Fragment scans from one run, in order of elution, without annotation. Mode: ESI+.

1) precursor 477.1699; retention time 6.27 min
<pre>
1) 477.176 , 999
2) 415.176 , 835
3) 234.112 , 773
4) 197.108 , 617
5) 225.102 , 493
6) 227.106 , 446
7) 460.173 , 429
8) 199.112 , 348
9) 201.128 , 320
10) 245.116 , 284
11) 397.166 , 269
12) 460.211 , 260
13) 459.168 , 236
14) 269.127 , 216
</pre>

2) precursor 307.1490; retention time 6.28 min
<pre>
1) 289.143 , 999
2) 175.039 , 107
3) 271.132 , 105
4) 187.038 , 54
5) 189.055 , 31
</pre>

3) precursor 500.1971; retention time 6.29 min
<pre>
1) 256.095 , 999
2) 313.074 , 589
3) 84.960 , 536
4) 287.095 , 456
5) 359.083 , 357
6) 269.088 , 312
7) 213.100 , 246
8) 185.107 , 227
9) 93.069 , 164
10) 248.969 , 105
11) 186.105 , 97
12) 58.065 , 87
13) 256.007 , 86
14) 284.957 , 80
</pre>

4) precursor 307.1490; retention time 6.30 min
<pre>
1) 289.144 , 999
2) 271.131 , 121
3) 175.039 , 114
4) 187.039 , 42
</pre>

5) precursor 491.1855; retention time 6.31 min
<pre>
1) 285.122 , 999
2) 455.171 , 914
3) 257.127 , 329
4) 427.175 , 285
5) 473.179 , 216
6) 213.102 , 161
7) 241.059 , 67
8) 456.172 , 53
9) 445.186 , 40
10) 183.091 , 31
</pre>

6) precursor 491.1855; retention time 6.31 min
<pre>
1) 257.128 , 999
2) 183.091 , 906
3) 185.107 , 576
4) 225.102 , 467
5) 197.108 , 323
6) 427.175 , 207
7) 213.103 , 168
8) 185.071 , 126
9) 167.059 , 111
10) 284.117 , 110
11) 241.060 , 107
12) 285.122 , 90
13) 241.096 , 44
14) 213.067 , 43
</pre>

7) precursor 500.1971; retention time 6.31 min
<pre>
1) 500.203 , 999
2) 456.214 , 270
3) 256.094 , 130
4) 377.091 , 104
5) 418.116 , 61
6) 457.219 , 23
7) 440.176 , 17
8) 359.084 , 11
9) 459.200 , 10
10) 483.216 , 9
11) 419.112 , 9
</pre>

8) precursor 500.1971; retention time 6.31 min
<pre>
1) 256.094 , 999
2) 84.959 , 482
3) 287.096 , 451
4) 313.071 , 448
5) 359.075 , 374
6) 185.107 , 209
7) 248.969 , 175
8) 56.964 , 169
9) 213.102 , 138
10) 173.132 , 125
11) 144.092 , 114
12) 170.082 , 109
13) 148.037 , 101
14) 131.086 , 101
</pre>

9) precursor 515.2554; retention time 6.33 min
<pre>
1) 487.262 , 999
2) 340.198 , 969
3) 256.060 , 652
4) 181.049 , 501
5) 367.206 , 477
6) 488.275 , 464
7) 119.083 , 453
8) 388.194 , 438
9) 279.159 , 414
10) 194.107 , 322
11) 356.121 , 301
12) 198.046 , 301
13) 309.083 , 287
14) 416.200 , 284
</pre>

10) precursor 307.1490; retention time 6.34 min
<pre>
1) 289.143 , 999
2) 175.039 , 178
3) 271.132 , 142
4) 187.038 , 71
</pre>

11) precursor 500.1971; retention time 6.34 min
<pre>
1) 500.204 , 999
2) 456.212 , 291
3) 418.117 , 131
4) 377.090 , 129
5) 256.094 , 100
6) 457.212 , 21
7) 394.126 , 19
8) 331.086 , 19
9) 214.068 , 18
10) 359.079 , 12
11) 498.468 , 11
12) 440.169 , 11
13) 171.080 , 10
14) 359.112 , 10
</pre>

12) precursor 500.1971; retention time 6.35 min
<pre>
1) 256.093 , 999
2) 456.212 , 511
3) 500.204 , 446
4) 359.079 , 270
5) 331.079 , 85
6) 377.086 , 75
7) 213.102 , 60
8) 223.110 , 38
9) 394.126 , 37
</pre>

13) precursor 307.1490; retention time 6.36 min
<pre>
1) 289.144 , 999
2) 271.133 , 124
3) 175.039 , 107
4) 187.039 , 51
5) 189.054 , 34
</pre>

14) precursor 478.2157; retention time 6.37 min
<pre>
1) 234.112 , 999
2) 245.116 , 570
3) 227.107 , 410
4) 199.112 , 312
5) 201.127 , 266
6) 460.211 , 220
7) 478.220 , 138
8) 159.114 , 126
9) 434.229 , 116
10) 216.100 , 88
11) 442.197 , 81
12) 416.222 , 80
13) 442.159 , 71
14) 235.112 , 62
</pre>

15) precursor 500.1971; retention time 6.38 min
<pre>
1) 456.213 , 999
2) 256.095 , 411
3) 418.117 , 157
4) 377.090 , 112
5) 359.072 , 36
</pre>

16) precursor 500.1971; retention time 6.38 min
<pre>
1) 256.095 , 999
2) 456.214 , 294
3) 500.204 , 255
4) 359.079 , 119
5) 377.088 , 41
6) 394.123 , 39
7) 331.086 , 30
</pre>

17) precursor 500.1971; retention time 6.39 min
<pre>
1) 256.095 , 999
2) 84.959 , 202
3) 287.096 , 197
4) 359.082 , 169
5) 313.073 , 119
6) 199.113 , 104
7) 85.101 , 81
8) 278.077 , 77
9) 158.108 , 74
10) 185.042 , 70
11) 174.050 , 63
12) 248.978 , 61
13) 150.056 , 60
14) 109.067 , 57
</pre>

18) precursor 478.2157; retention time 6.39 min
<pre>
1) 234.113 , 999
2) 227.107 , 412
3) 245.117 , 373
4) 199.112 , 373
5) 201.127 , 301
6) 460.212 , 155
7) 159.117 , 127
8) 434.234 , 113
9) 478.223 , 109
10) 416.223 , 105
11) 442.200 , 77
12) 183.118 , 55
13) 217.123 , 46
14) 203.107 , 43
</pre>

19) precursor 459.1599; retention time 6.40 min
<pre>
1) 271.108 , 999
2) 213.102 , 849
3) 243.112 , 699
4) 369.170 , 322
5) 397.165 , 303
6) 459.165 , 234
7) 185.108 , 166
8) 229.061 , 136
9) 241.060 , 118
10) 58.065 , 99
11) 259.070 , 64
12) 441.154 , 54
13) 215.081 , 54
14) 183.091 , 47
</pre>

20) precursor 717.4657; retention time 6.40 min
<pre>
1) 717.472 , 999
2) 501.302 , 434
3) 186.220 , 101
4) 234.111 , 58
5) 57.069 , 51
6) 502.309 , 30
7) 213.103 , 26
8) 442.003 , 25
9) 713.330 , 19
10) 284.135 , 18
</pre>

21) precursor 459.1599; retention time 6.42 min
<pre>
1) 271.108 , 999
2) 213.103 , 802
3) 243.113 , 544
4) 397.166 , 266
5) 369.171 , 260
6) 459.166 , 219
7) 185.107 , 126
8) 229.061 , 109
9) 241.061 , 108
10) 58.065 , 74
11) 441.155 , 63
12) 183.091 , 38
13) 431.171 , 35
14) 259.071 , 34
</pre>

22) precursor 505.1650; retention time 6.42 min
<pre>
1) 488.169 , 999
2) 233.092 , 946
3) 505.171 , 696
4) 443.171 , 583
5) 383.150 , 500
6) 183.091 , 475
7) 211.086 , 237
8) 487.159 , 196
9) 256.084 , 147
10) 199.086 , 100
11) 273.085 , 94
12) 197.070 , 85
13) 173.070 , 78
14) 409.129 , 74
</pre>

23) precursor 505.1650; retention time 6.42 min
<pre>
1) 183.092 , 999
2) 233.092 , 472
3) 199.087 , 331
4) 256.084 , 269
5) 173.071 , 188
6) 197.071 , 129
7) 383.150 , 83
8) 227.081 , 73
9) 211.086 , 68
10) 273.087 , 59
11) 355.156 , 53
12) 488.168 , 48
13) 409.129 , 48
14) 186.078 , 38
</pre>

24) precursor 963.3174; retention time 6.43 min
<pre>
1) 459.166 , 999
2) 271.108 , 539
3) 213.102 , 425
4) 397.166 , 285
5) 229.061 , 162
6) 243.112 , 100
7) 441.155 , 91
8) 369.170 , 74
9) 460.169 , 46
10) 241.060 , 40
</pre>

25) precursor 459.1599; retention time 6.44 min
<pre>
1) 271.108 , 999
2) 213.103 , 765
3) 243.113 , 580
4) 397.166 , 298
5) 369.171 , 295
6) 459.166 , 236
7) 185.107 , 131
8) 229.061 , 119
9) 241.060 , 119
10) 58.065 , 78
11) 441.155 , 65
12) 183.091 , 45
13) 431.170 , 39
14) 199.122 , 35
</pre>

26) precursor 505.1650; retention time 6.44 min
<pre>
1) 183.092 , 999
2) 233.092 , 494
3) 199.086 , 320
4) 256.084 , 277
5) 173.071 , 201
6) 197.070 , 111
7) 383.150 , 97
8) 227.081 , 74
9) 211.086 , 74
10) 273.086 , 58
11) 355.154 , 58
12) 409.129 , 51
13) 488.169 , 37
14) 314.128 , 33
</pre>

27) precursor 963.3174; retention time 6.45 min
<pre>
1) 459.167 , 999
2) 271.108 , 560
3) 213.102 , 449
4) 397.166 , 306
5) 229.061 , 159
6) 243.112 , 112
7) 441.155 , 103
8) 369.170 , 76
9) 241.061 , 54
10) 460.170 , 46
</pre>

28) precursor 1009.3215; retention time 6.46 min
<pre>
1) 505.172 , 999
2) 443.170 , 285
3) 488.168 , 271
4) 233.091 , 115
5) 383.150 , 109
6) 487.160 , 93
7) 211.086 , 40
8) 506.174 , 34
</pre>

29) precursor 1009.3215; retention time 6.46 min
<pre>
1) 233.092 , 999
2) 183.092 , 884
3) 488.167 , 391
4) 383.150 , 388
5) 199.087 , 305
6) 256.084 , 300
7) 211.086 , 179
8) 173.071 , 176
9) 505.172 , 168
10) 197.070 , 138
11) 443.171 , 122
12) 409.128 , 120
13) 227.082 , 86
14) 273.087 , 86
</pre>

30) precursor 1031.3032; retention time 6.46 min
<pre>
1) 255.074 , 999
2) 527.153 , 528
3) 509.143 , 462
4) 465.153 , 447
5) 325.079 , 323
6) 483.162 , 213
7) 295.068 , 186
8) 405.133 , 80
9) 278.067 , 64
10) 466.157 , 53
11) 208.059 , 50
12) 183.092 , 38
13) 265.071 , 38
14) 528.158 , 31
</pre>

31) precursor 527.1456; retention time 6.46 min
<pre>
1) 527.153 , 999
2) 255.074 , 204
3) 465.152 , 155
4) 509.141 , 151
5) 295.068 , 58
6) 325.082 , 56
7) 483.163 , 46
8) 158.058 , 29
9) 197.070 , 25
10) 510.150 , 18
11) 405.128 , 17
12) 490.192 , 16
13) 278.063 , 15
14) 489.168 , 15
</pre>

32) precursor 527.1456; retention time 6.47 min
<pre>
1) 255.074 , 999
2) 465.155 , 279
3) 509.141 , 143
4) 325.077 , 141
5) 295.069 , 140
6) 483.165 , 112
7) 265.072 , 111
8) 405.134 , 86
9) 527.150 , 74
10) 183.092 , 58
11) 269.049 , 55
12) 437.159 , 48
13) 208.058 , 46
14) 256.077 , 46
</pre>

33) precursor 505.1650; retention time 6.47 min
<pre>
1) 488.169 , 999
2) 233.092 , 893
3) 505.172 , 781
4) 443.171 , 530
5) 383.150 , 509
6) 183.091 , 484
7) 211.086 , 232
8) 487.161 , 167
9) 273.087 , 110
10) 256.084 , 89
11) 173.070 , 77
12) 199.086 , 70
13) 409.129 , 66
14) 197.071 , 65
</pre>

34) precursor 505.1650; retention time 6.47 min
<pre>
1) 183.092 , 999
2) 233.092 , 531
3) 199.087 , 344
4) 256.084 , 284
5) 173.070 , 211
6) 197.071 , 114
7) 383.151 , 88
8) 227.081 , 87
9) 273.086 , 63
10) 211.086 , 62
11) 409.129 , 53
12) 488.169 , 50
13) 355.155 , 49
14) 186.078 , 31
</pre>

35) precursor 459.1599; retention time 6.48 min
<pre>
1) 271.108 , 999
2) 213.102 , 758
3) 243.112 , 528
4) 397.165 , 278
5) 369.170 , 273
6) 459.165 , 208
7) 241.060 , 117
8) 185.107 , 114
9) 229.061 , 109
10) 58.065 , 93
11) 441.155 , 61
12) 259.072 , 41
13) 431.171 , 34
14) 199.122 , 32
</pre>

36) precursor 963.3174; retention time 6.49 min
<pre>
1) 459.166 , 999
2) 271.107 , 576
3) 213.102 , 416
4) 397.165 , 282
5) 229.061 , 142
6) 441.156 , 109
7) 369.170 , 93
8) 243.113 , 70
9) 241.061 , 68
10) 431.171 , 38
11) 460.167 , 38
12) 185.106 , 30
</pre>

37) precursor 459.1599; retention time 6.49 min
<pre>
1) 271.108 , 999
2) 213.102 , 719
3) 243.113 , 510
4) 369.170 , 259
5) 397.166 , 254
6) 459.165 , 217
7) 241.060 , 117
8) 185.107 , 114
9) 229.060 , 95
10) 58.065 , 82
11) 441.155 , 70
12) 259.071 , 45
13) 225.103 , 38
14) 431.172 , 37
</pre>

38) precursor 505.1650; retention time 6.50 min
<pre>
1) 183.092 , 999
2) 233.092 , 539
3) 199.087 , 358
4) 256.084 , 271
5) 173.071 , 204
6) 197.070 , 106
7) 383.149 , 98
8) 211.085 , 94
9) 273.087 , 92
10) 227.081 , 70
11) 355.154 , 50
12) 409.130 , 47
13) 186.078 , 43
14) 488.167 , 40
</pre>

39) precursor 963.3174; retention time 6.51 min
<pre>
1) 459.166 , 999
2) 271.107 , 495
3) 213.102 , 455
4) 397.165 , 246
5) 229.060 , 148
6) 243.112 , 102
7) 441.154 , 92
8) 241.059 , 63
9) 460.169 , 41
10) 369.171 , 36
11) 58.065 , 32
12) 185.108 , 31
13) 431.171 , 31
14) 183.092 , 30
</pre>

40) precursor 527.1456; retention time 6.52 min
<pre>
1) 255.073 , 999
2) 465.153 , 399
3) 295.069 , 264
4) 325.082 , 263
5) 509.148 , 217
6) 483.162 , 207
7) 265.070 , 99
8) 527.150 , 93
9) 355.153 , 77
10) 423.138 , 71
11) 435.065 , 66
12) 187.081 , 65
13) 268.080 , 65
14) 510.149 , 63
</pre>

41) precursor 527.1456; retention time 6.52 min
<pre>
1) 183.091 , 999
2) 169.075 , 752
3) 267.198 , 749
4) 306.136 , 629
5) 269.054 , 575
6) 255.073 , 501
7) 158.060 , 470
8) 227.157 , 374
9) 130.063 , 267
10) 181.077 , 240
11) 185.097 , 225
12) 296.093 , 209
13) 212.135 , 156
14) 102.097 , 138
</pre>

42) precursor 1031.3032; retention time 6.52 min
<pre>
1) 255.074 , 999
2) 509.145 , 664
3) 527.154 , 583
4) 325.080 , 433
5) 465.153 , 433
6) 295.069 , 405
7) 483.164 , 222
8) 109.101 , 96
9) 510.143 , 82
10) 313.270 , 82
11) 273.083 , 67
12) 265.069 , 61
13) 441.133 , 58
14) 481.145 , 54
</pre>

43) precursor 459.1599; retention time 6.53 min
<pre>
1) 271.107 , 999
2) 213.102 , 866
3) 243.112 , 547
4) 369.170 , 248
5) 397.165 , 241
6) 459.165 , 229
7) 185.107 , 156
8) 241.061 , 125
9) 58.065 , 95
10) 441.154 , 86
11) 229.060 , 82
12) 183.091 , 61
13) 413.160 , 58
14) 431.169 , 56
</pre>

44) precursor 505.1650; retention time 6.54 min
<pre>
1) 233.092 , 999
2) 488.168 , 939
3) 505.172 , 777
4) 183.091 , 552
5) 443.170 , 421
6) 383.150 , 393
7) 211.086 , 268
8) 487.160 , 196
9) 197.070 , 110
10) 256.083 , 101
11) 173.071 , 87
12) 409.128 , 81
13) 199.085 , 78
14) 273.087 , 75
</pre>

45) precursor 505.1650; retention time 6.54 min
<pre>
1) 183.091 , 999
2) 233.092 , 678
3) 199.086 , 253
4) 256.084 , 230
5) 173.070 , 210
6) 273.086 , 138
7) 197.070 , 127
8) 211.085 , 110
9) 383.151 , 92
10) 227.081 , 78
11) 488.164 , 64
12) 355.154 , 63
13) 358.118 , 54
14) 186.078 , 50
</pre>

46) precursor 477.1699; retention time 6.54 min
<pre>
1) 213.103 , 999
2) 197.071 , 300
3) 441.156 , 268
4) 413.161 , 192
5) 200.094 , 163
6) 369.170 , 100
7) 397.164 , 84
8) 241.061 , 66
9) 423.144 , 53
10) 172.099 , 51
11) 173.070 , 50
12) 185.108 , 44
13) 395.149 , 33
14) 197.107 , 33
</pre>

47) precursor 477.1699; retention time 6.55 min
<pre>
1) 213.103 , 999
2) 197.071 , 303
3) 441.156 , 273
4) 413.161 , 204
5) 200.094 , 123
6) 369.171 , 107
7) 397.166 , 82
8) 241.060 , 75
9) 423.143 , 60
10) 395.150 , 53
11) 172.099 , 48
12) 183.092 , 38
13) 442.161 , 32
14) 173.071 , 31
</pre>

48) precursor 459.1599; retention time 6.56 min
<pre>
1) 213.102 , 999
2) 271.107 , 684
3) 243.112 , 330
4) 397.167 , 253
5) 459.165 , 245
6) 369.170 , 219
7) 241.060 , 161
8) 441.155 , 136
9) 413.160 , 120
10) 197.071 , 105
11) 200.093 , 103
12) 185.108 , 87
13) 395.150 , 78
14) 183.091 , 57
</pre>

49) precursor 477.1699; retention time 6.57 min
<pre>
1) 441.156 , 999
2) 442.164 , 250
3) 213.102 , 175
4) 413.160 , 40
5) 197.071 , 40
6) 397.166 , 38
7) 459.165 , 37
</pre>

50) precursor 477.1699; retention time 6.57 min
<pre>
1) 213.103 , 999
2) 197.071 , 320
3) 441.156 , 316
4) 413.160 , 195
5) 200.094 , 148
6) 369.169 , 127
7) 397.165 , 91
8) 241.060 , 85
9) 172.099 , 69
10) 423.144 , 64
11) 183.092 , 53
12) 395.150 , 46
13) 173.071 , 40
14) 442.162 , 38
</pre>

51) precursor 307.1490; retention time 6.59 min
<pre>
1) 289.143 , 999
2) 175.038 , 168
3) 271.132 , 119
4) 187.039 , 43
5) 191.033 , 31
</pre>

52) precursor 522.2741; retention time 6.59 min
<pre>
1) 337.273 , 999
2) 522.282 , 829
3) 504.269 , 527
4) 106.050 , 310
5) 88.038 , 201
6) 417.238 , 163
7) 263.236 , 85
8) 155.011 , 48
9) 245.227 , 41
10) 350.267 , 39
11) 260.048 , 36
12) 60.045 , 35
13) 505.273 , 31
</pre>

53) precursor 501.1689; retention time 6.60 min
<pre>
1) 197.107 , 999
2) 156.081 , 339
3) 197.070 , 150
4) 172.098 , 112
5) 196.098 , 101
6) 69.033 , 100
7) 241.095 , 92
8) 195.091 , 90
9) 223.122 , 78
10) 129.068 , 63
11) 171.092 , 63
12) 200.094 , 57
13) 367.120 , 54
14) 43.018 , 49
</pre>

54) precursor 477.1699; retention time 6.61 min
<pre>
1) 441.156 , 999
2) 442.162 , 304
3) 213.102 , 217
4) 459.169 , 66
5) 413.159 , 46
6) 477.174 , 38
7) 397.166 , 33
</pre>

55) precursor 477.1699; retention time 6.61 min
<pre>
1) 213.102 , 999
2) 197.070 , 312
3) 441.156 , 249
4) 413.160 , 154
5) 397.166 , 112
6) 200.094 , 93
7) 369.170 , 91
8) 423.145 , 62
9) 185.107 , 55
10) 241.061 , 51
11) 173.072 , 42
12) 395.151 , 32
13) 172.100 , 30
</pre>

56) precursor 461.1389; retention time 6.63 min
<pre>
1) 444.143 , 999
2) 399.145 , 936
3) 183.091 , 782
4) 211.085 , 370
5) 199.087 , 215
6) 256.084 , 200
7) 401.124 , 133
8) 443.133 , 98
9) 461.144 , 79
10) 381.133 , 76
11) 227.080 , 71
12) 425.124 , 62
13) 273.086 , 58
14) 189.065 , 56
</pre>

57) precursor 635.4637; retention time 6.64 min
<pre>
1) 365.269 , 999
2) 581.439 , 559
3) 129.054 , 282
4) 617.461 , 227
5) 599.450 , 114
6) 383.275 , 108
7) 635.470 , 91
8) 237.220 , 72
9) 563.431 , 64
10) 366.273 , 53
11) 582.441 , 43
12) 147.065 , 42
</pre>

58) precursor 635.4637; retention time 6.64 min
<pre>
1) 365.268 , 999
2) 129.054 , 503
3) 383.279 , 425
4) 237.221 , 219
5) 147.065 , 185
6) 219.210 , 110
7) 199.168 , 97
8) 261.220 , 86
9) 347.254 , 73
10) 123.115 , 64
11) 279.230 , 57
12) 297.240 , 55
13) 617.460 , 53
14) 81.069 , 49
</pre>

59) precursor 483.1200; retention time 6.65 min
<pre>
1) 465.116 , 999
2) 421.128 , 808
3) 211.048 , 579
4) 466.125 , 431
5) 439.141 , 239
6) 423.103 , 219
7) 281.053 , 208
8) 402.127 , 170
9) 278.069 , 150
10) 223.050 , 141
11) 295.068 , 134
12) 405.097 , 111
13) 245.119 , 109
14) 409.088 , 90
</pre>

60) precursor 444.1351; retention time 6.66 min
<pre>
1) 199.086 , 999
2) 256.083 , 745
3) 401.125 , 286
4) 400.150 , 204
5) 189.065 , 118
6) 183.087 , 95
7) 186.078 , 83
8) 171.093 , 71
9) 425.303 , 60
10) 407.358 , 57
11) 228.074 , 56
12) 238.074 , 48
13) 211.080 , 48
14) 184.095 , 46
</pre>

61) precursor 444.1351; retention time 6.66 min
<pre>
1) 199.087 , 999
2) 256.085 , 533
3) 210.079 , 196
4) 189.066 , 102
5) 257.087 , 80
6) 238.074 , 70
7) 171.092 , 68
8) 186.077 , 58
9) 183.091 , 57
10) 184.093 , 52
11) 316.165 , 52
12) 426.208 , 50
13) 327.129 , 47
14) 186.097 , 43
</pre>

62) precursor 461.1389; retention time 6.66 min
<pre>
1) 399.145 , 999
2) 444.142 , 983
3) 183.092 , 816
4) 211.086 , 407
5) 199.086 , 254
6) 256.085 , 191
7) 189.065 , 130
8) 443.134 , 129
9) 227.080 , 115
10) 401.124 , 115
11) 461.144 , 109
12) 381.132 , 79
13) 425.125 , 69
14) 273.085 , 54
</pre>

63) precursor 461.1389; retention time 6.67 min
<pre>
1) 183.092 , 999
2) 199.086 , 467
3) 256.084 , 246
4) 227.081 , 105
5) 189.066 , 64
6) 211.086 , 61
7) 401.123 , 61
8) 444.141 , 35
9) 399.145 , 33
10) 171.092 , 32
</pre>

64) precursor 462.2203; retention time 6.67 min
<pre>
1) 227.106 , 999
2) 245.116 , 974
3) 445.146 , 655
4) 218.117 , 552
5) 400.148 , 452
6) 199.110 , 375
7) 183.092 , 357
8) 462.226 , 248
9) 184.093 , 240
10) 444.216 , 226
11) 212.090 , 116
12) 201.125 , 110
13) 200.108 , 108
14) 199.087 , 94
</pre>

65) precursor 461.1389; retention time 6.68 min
<pre>
1) 444.142 , 999
2) 399.145 , 905
3) 183.091 , 733
4) 211.086 , 504
5) 199.086 , 275
6) 227.082 , 141
7) 461.144 , 140
8) 401.123 , 124
9) 189.065 , 119
10) 256.085 , 115
11) 443.134 , 92
12) 273.085 , 84
13) 445.142 , 67
14) 425.122 , 67
</pre>

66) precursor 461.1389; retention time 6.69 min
<pre>
1) 183.091 , 999
2) 199.087 , 484
3) 256.084 , 275
4) 227.080 , 96
5) 189.065 , 76
6) 399.144 , 41
7) 211.087 , 36
8) 444.136 , 32
9) 401.123 , 32
10) 156.078 , 31
</pre>

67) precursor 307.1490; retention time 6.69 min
<pre>
1) 289.143 , 999
2) 175.039 , 180
3) 271.131 , 152
4) 187.040 , 48
5) 189.055 , 47
</pre>

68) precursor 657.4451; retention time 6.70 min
<pre>
1) 657.452 , 999
2) 441.282 , 545
3) 239.162 , 43
4) 442.288 , 22
</pre>

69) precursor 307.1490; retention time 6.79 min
<pre>
1) 289.143 , 999
2) 175.038 , 155
3) 271.132 , 125
4) 187.038 , 61
5) 189.053 , 53
6) 201.054 , 45
</pre>

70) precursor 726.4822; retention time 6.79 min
<pre>
1) 312.289 , 999
2) 726.492 , 670
3) 294.278 , 170
4) 313.294 , 47
5) 147.116 , 41
</pre>

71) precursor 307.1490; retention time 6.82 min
<pre>
1) 289.144 , 999
2) 175.040 , 236
3) 271.131 , 167
4) 189.052 , 52
5) 201.055 , 32
</pre>

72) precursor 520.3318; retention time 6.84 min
<pre>
1) 184.073 , 999
2) 104.107 , 805
3) 197.108 , 179
4) 502.328 , 137
5) 198.110 , 86
6) 214.104 , 62
7) 213.103 , 50
8) 270.099 , 46
9) 233.092 , 45
10) 398.167 , 44
11) 258.108 , 41
12) 288.105 , 36
13) 234.096 , 35
14) 200.095 , 35
</pre>

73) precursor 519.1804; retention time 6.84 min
<pre>
1) 519.187 , 999
2) 457.187 , 748
3) 502.184 , 668
4) 197.108 , 362
5) 397.166 , 356
6) 225.103 , 280
7) 501.175 , 229
8) 233.092 , 173
9) 270.101 , 85
10) 241.099 , 74
11) 287.103 , 69
12) 273.088 , 62
13) 213.103 , 62
14) 439.177 , 49
</pre>

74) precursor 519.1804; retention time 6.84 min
<pre>
1) 197.107 , 999
2) 213.103 , 358
3) 270.099 , 276
4) 233.092 , 262
5) 397.165 , 199
6) 225.103 , 167
7) 502.184 , 96
8) 241.096 , 89
9) 287.102 , 83
10) 200.094 , 60
11) 369.169 , 53
12) 173.071 , 49
13) 457.186 , 47
14) 184.072 , 44
</pre>

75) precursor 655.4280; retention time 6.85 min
<pre>
1) 439.265 , 999
2) 237.147 , 325
3) 175.145 , 78
4) 441.284 , 72
5) 421.256 , 71
6) 319.196 , 70
7) 55.017 , 70
8) 187.041 , 67
9) 199.147 , 65
10) 440.040 , 63
11) 335.218 , 63
12) 215.050 , 46
13) 443.760 , 42
14) 439.330 , 40
</pre>

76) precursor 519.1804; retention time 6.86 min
<pre>
1) 197.108 , 999
2) 213.102 , 352
3) 270.100 , 282
4) 233.092 , 233
5) 397.165 , 151
6) 225.102 , 150
7) 502.184 , 95
8) 241.097 , 84
9) 287.102 , 84
10) 369.171 , 55
11) 197.071 , 53
12) 457.186 , 48
13) 200.095 , 39
14) 173.071 , 33
</pre>

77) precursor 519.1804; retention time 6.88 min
<pre>
1) 519.188 , 999
2) 457.187 , 812
3) 502.185 , 669
4) 397.167 , 407
5) 197.108 , 382
6) 225.103 , 230
7) 501.177 , 201
8) 233.092 , 148
9) 270.100 , 84
10) 287.103 , 67
11) 213.102 , 61
12) 439.176 , 39
13) 423.145 , 33
14) 273.087 , 32
</pre>

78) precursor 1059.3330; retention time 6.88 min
<pre>
1) 541.170 , 999
2) 255.074 , 552
3) 479.169 , 344
4) 309.084 , 186
5) 325.079 , 164
6) 523.157 , 128
7) 497.178 , 83
8) 292.082 , 50
9) 542.172 , 34
</pre>

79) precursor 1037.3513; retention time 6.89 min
<pre>
1) 197.107 , 999
2) 502.184 , 558
3) 397.166 , 481
4) 457.187 , 392
5) 225.103 , 369
6) 233.092 , 302
7) 270.100 , 255
8) 213.102 , 239
9) 519.187 , 147
10) 287.103 , 127
11) 501.176 , 73
12) 241.096 , 71
13) 423.145 , 67
14) 197.071 , 63
</pre>

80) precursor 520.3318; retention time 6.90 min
<pre>
1) 458.191 , 999
2) 503.188 , 891
3) 398.170 , 462
4) 197.107 , 254
5) 502.180 , 230
6) 198.110 , 229
7) 226.106 , 174
8) 225.103 , 153
9) 233.092 , 95
10) 270.099 , 81
11) 234.095 , 78
12) 271.103 , 74
13) 288.106 , 55
14) 214.106 , 50
</pre>

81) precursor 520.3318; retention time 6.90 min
<pre>
1) 197.108 , 999
2) 198.111 , 993
3) 213.103 , 371
4) 214.105 , 292
5) 271.103 , 281
6) 398.169 , 244
7) 270.100 , 235
8) 233.092 , 221
9) 503.188 , 215
10) 226.106 , 165
11) 234.096 , 165
12) 225.103 , 146
13) 184.073 , 117
14) 104.107 , 115
</pre>

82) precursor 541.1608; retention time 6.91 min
<pre>
1) 255.074 , 999
2) 309.085 , 347
3) 479.169 , 320
4) 325.080 , 232
5) 497.178 , 153
6) 197.105 , 128
7) 292.082 , 97
8) 523.156 , 92
9) 279.084 , 76
10) 419.147 , 41
11) 269.052 , 34
</pre>

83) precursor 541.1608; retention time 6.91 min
<pre>
1) 255.074 , 999
2) 195.052 , 421
3) 197.106 , 282
4) 269.053 , 181
5) 197.071 , 177
6) 309.085 , 118
7) 56.048 , 112
8) 156.083 , 98
9) 225.063 , 94
10) 211.050 , 89
11) 74.062 , 80
12) 207.121 , 76
13) 396.130 , 71
14) 69.034 , 67
</pre>

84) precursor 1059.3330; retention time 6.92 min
<pre>
1) 541.170 , 999
2) 255.074 , 531
3) 479.169 , 385
4) 325.080 , 178
5) 309.085 , 157
6) 523.159 , 144
7) 497.179 , 62
8) 292.081 , 45
9) 542.172 , 44
</pre>

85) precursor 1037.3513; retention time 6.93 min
<pre>
1) 197.108 , 999
2) 502.183 , 593
3) 397.165 , 527
4) 457.186 , 374
5) 225.102 , 369
6) 270.100 , 342
7) 233.091 , 262
8) 213.103 , 256
9) 519.186 , 156
10) 287.102 , 123
11) 241.096 , 101
12) 501.175 , 88
13) 423.145 , 69
14) 439.174 , 51
</pre>

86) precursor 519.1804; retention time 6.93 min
<pre>
1) 197.108 , 999
2) 213.103 , 347
3) 270.100 , 276
4) 233.092 , 259
5) 225.102 , 159
6) 397.166 , 155
7) 502.184 , 97
8) 287.103 , 85
9) 241.097 , 83
10) 197.071 , 58
11) 369.171 , 58
12) 457.187 , 50
13) 200.095 , 41
14) 173.071 , 38
</pre>

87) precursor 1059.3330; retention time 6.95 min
<pre>
1) 541.169 , 999
2) 255.074 , 598
3) 479.168 , 470
4) 325.079 , 228
5) 309.084 , 200
6) 523.157 , 173
7) 497.177 , 88
8) 292.081 , 77
9) 542.169 , 59
</pre>

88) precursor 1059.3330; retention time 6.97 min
<pre>
1) 541.169 , 999
2) 255.074 , 574
3) 479.168 , 410
4) 309.084 , 241
5) 325.078 , 210
6) 523.159 , 157
7) 497.180 , 80
8) 292.080 , 60
9) 542.172 , 41
</pre>

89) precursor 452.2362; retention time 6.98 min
<pre>
1) 173.132 , 999
2) 225.163 , 799
3) 434.232 , 603
4) 452.242 , 380
5) 215.143 , 304
6) 253.159 , 208
7) 197.131 , 180
8) 271.169 , 158
9) 182.082 , 142
10) 227.179 , 117
11) 337.273 , 93
12) 136.075 , 86
13) 292.115 , 70
14) 388.228 , 49
</pre>

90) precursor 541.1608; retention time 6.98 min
<pre>
1) 255.074 , 999
2) 309.085 , 508
3) 479.168 , 306
4) 497.177 , 182
5) 279.084 , 175
6) 197.108 , 174
7) 325.081 , 169
8) 523.157 , 107
9) 419.145 , 90
10) 292.083 , 68
11) 480.167 , 52
12) 265.089 , 49
13) 256.075 , 45
14) 390.309 , 38
</pre>

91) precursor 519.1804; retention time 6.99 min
<pre>
1) 519.188 , 999
2) 457.188 , 686
3) 502.186 , 575
4) 197.108 , 365
5) 397.166 , 346
6) 225.102 , 214
7) 501.177 , 192
8) 233.093 , 142
9) 270.099 , 81
10) 287.102 , 76
11) 213.103 , 73
12) 241.097 , 45
13) 489.186 , 34
14) 273.088 , 32
</pre>

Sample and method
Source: Penicillium atrosanguineum
Acquired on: 6545 Q-TOF LC/MS
Preparation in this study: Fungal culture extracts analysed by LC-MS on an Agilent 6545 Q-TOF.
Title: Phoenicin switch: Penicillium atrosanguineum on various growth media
